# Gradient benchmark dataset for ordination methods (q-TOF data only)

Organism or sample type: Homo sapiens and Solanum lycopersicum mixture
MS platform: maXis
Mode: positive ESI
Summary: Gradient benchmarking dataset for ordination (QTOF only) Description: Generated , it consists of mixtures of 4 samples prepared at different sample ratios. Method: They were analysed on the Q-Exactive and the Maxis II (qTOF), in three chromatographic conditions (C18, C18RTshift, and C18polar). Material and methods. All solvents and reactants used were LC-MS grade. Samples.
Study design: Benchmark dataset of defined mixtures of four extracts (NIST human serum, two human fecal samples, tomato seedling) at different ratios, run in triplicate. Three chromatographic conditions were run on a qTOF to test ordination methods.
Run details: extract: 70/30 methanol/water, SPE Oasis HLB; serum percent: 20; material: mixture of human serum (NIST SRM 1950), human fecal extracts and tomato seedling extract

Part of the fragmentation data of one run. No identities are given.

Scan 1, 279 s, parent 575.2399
126.0939:11 245.0686:6 285.1546:7 330.0977:51 331.1043:10 450.1538:100 451.1611:28 452.1659:7 572.0372:6 575.2354:13

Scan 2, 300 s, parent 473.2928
107.0890:93 109.1050:53 123.0800:79 189.1673:98 203.1133:78 225.1626:70 278.1076:61 397.2720:100 449.1177:54 454.2787:97

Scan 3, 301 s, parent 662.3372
121.0663:57 203.1165:23 204.1277:8 220.1318:9 312.1456:8 324.1837:15 341.1867:100 342.1826:24 602.0272:7 622.0413:7

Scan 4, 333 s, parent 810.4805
149.1344:11 196.0964:47 205.1947:26 247.1694:14 354.1211:100 355.1254:29 372.1325:30 373.1311:17 645.0219:15 810.4811:55

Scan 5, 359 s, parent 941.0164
129.1026:14 155.1191:5 187.1087:100 188.1089:16 209.0893:7 298.1498:6 317.1610:6 329.1879:5 428.2482:5 479.1773:4

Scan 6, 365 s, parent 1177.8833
339.2686:6 357.2786:100 358.2821:25 375.2891:16 376.2930:4 785.5906:8 786.5936:4

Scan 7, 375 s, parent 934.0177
129.0992:9 187.1068:100 209.0867:11 290.0830:11 387.1323:18 494.3249:9 500.2165:37 501.2228:13 613.3055:21 641.3605:10

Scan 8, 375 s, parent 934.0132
129.1023:17 181.0966:11 187.1080:100 188.1158:9 209.0916:12 316.1503:17 359.1482:10 359.2343:11 387.1301:9 500.2222:19

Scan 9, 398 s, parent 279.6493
104.1075:46 112.9906:19 136.9320:22 162.9470:17 172.9532:21 184.0746:100 190.9637:27 198.9693:22 216.9787:41 228.9784:18

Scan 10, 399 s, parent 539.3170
86.0979:6 104.1075:46 146.9824:26 184.0752:14 337.2064:8 337.2740:19 473.2025:8 483.2489:100 484.2513:9 502.3299:7

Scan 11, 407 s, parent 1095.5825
184.0738:5 191.0022:4 209.0125:4 239.2376:42 240.2412:5 313.2751:12 537.3067:7 539.2889:100 540.2873:23 541.2897:10

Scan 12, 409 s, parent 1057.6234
155.0722:5 184.0729:54 185.0773:12 496.3386:9 497.3479:9 498.3429:9 518.3272:7 579.2812:6 601.2639:5 1057.6252:100

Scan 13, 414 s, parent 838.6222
135.1241:3 149.1365:4 161.1351:5 199.1510:3 243.2104:3 255.2134:16 256.2106:4 695.4890:3 820.6029:7 838.6154:100

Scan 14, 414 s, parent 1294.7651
114.0926:8 155.0728:24 255.2075:15 398.3502:11 405.2649:12 406.2681:7 416.3510:21 417.3574:8 838.6436:10 1294.7655:100

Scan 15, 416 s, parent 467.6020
149.0975:100 150.1021:8 151.0759:12 175.1107:14 189.1276:73 190.1300:21 203.1447:13 239.1298:9 275.1571:38 411.3663:7

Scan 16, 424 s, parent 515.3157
104.1077:47 146.9822:16 184.0748:9 216.9795:7 240.0995:4 313.2741:32 334.9591:4 459.2471:100 460.2518:5 478.3282:13

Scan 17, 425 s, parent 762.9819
104.1077:100 105.1133:11 184.0731:30 313.2746:10 421.2934:6 459.2502:35 460.2490:11 478.3287:17 496.3381:24 518.3260:25

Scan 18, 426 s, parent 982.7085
104.1080:26 105.1115:6 184.0747:39 459.2485:42 460.2513:7 478.3288:7 496.3401:89 497.3415:28 518.3223:100 519.3265:31

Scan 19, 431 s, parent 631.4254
140.0730:4 317.1805:23 318.1811:9 333.2352:5 335.1903:100 336.1929:18 337.0976:5 353.2014:50 354.2052:11 358.2078:5

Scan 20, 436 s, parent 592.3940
112.0849:7 157.0982:12 182.0949:21 199.1196:22 200.1026:7 217.1307:100 218.1320:13 261.0934:8 321.1514:7 592.3859:42

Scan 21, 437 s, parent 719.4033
184.0692:3 285.1027:3 307.2326:3 393.2692:4 419.2742:3 469.2013:9 491.2610:29 492.2681:6 717.4469:3 719.4005:100

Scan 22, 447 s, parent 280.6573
104.1076:45 112.9917:17 136.9320:23 154.9426:17 172.9519:18 184.0743:100 190.9634:29 198.9672:20 216.9793:40 228.9798:18

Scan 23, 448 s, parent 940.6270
104.1077:28 184.0735:12 485.2658:57 486.2677:17 504.3464:3 522.3580:29 523.3608:7 544.3390:100 545.3406:24 546.3455:5

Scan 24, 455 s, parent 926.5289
274.0850:36 371.1413:100 456.2282:37 484.2233:98 485.2201:27 597.3062:73 598.3149:26 668.3479:50 669.3516:25 739.3842:29

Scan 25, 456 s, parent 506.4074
104.1082:60 132.1016:21 165.0945:7 184.0737:7 190.9642:5 433.1975:4 451.2105:8 503.3736:9 504.3667:5 506.4063:100

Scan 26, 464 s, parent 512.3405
95.0869:10 136.0405:29 154.0529:17 155.0117:11 184.0728:46 323.2783:11 339.2911:37 340.2919:16 494.3306:17 512.3376:100

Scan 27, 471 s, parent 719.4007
369.1962:14 370.1982:19 371.1945:9 441.1833:11 467.1840:9 491.2685:20 492.2724:11 519.2842:11 717.3853:59 719.3964:100

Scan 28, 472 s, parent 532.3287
121.1008:5 137.1333:4 166.0523:9 242.1181:14 258.1471:4 260.1274:4 354.2426:26 355.2477:11 372.2543:100 373.2595:35

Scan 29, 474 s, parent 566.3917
165.0915:100 166.0963:10 177.0911:4 191.1079:4 205.1238:5 427.3565:13 428.3571:4

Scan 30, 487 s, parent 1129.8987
195.1386:4 249.1851:3 263.2009:3 323.2742:5 341.2843:15 342.2877:4 359.2946:100 360.2979:25
